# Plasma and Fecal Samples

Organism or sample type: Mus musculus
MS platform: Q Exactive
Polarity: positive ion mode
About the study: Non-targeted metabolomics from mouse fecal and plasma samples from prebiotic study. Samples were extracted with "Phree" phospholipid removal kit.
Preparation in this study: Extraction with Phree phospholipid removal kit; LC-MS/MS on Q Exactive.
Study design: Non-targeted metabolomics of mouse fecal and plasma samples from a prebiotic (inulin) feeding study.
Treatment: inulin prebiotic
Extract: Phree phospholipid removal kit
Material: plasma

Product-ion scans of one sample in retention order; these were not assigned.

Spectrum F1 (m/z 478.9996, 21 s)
199.991  23 | 255.033  10 | 269.048  20 | 287.058  5 |
323.020  6 | 337.036  6 | 359.044  68 | 361.021  10 |
381.026  100 | 478.995  7

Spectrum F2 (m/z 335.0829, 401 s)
253.017  95 | 254.025  56 | 308.072  48 | 335.083  100

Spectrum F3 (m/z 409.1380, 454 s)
90.978  3 | 273.143  24 | 311.802  4 | 311.835  4 |
323.100  71 | 349.114  4 | 409.137  100

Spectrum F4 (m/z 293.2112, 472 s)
81.071  26 | 90.977  27 | 93.071  27 | 95.050  26 |
95.086  44 | 107.050  40 | 133.101  26 | 151.112  34 |
161.096  24 | 163.112  56 | 177.128  38 | 229.195  32 |
275.201  74 | 293.209  100

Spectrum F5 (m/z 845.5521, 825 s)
176.993  55 | 195.003  34 | 251.029  25 | 269.040  81 |
313.273  4 | 423.227  13 | 491.275  4 | 507.272  6 |
515.275  100
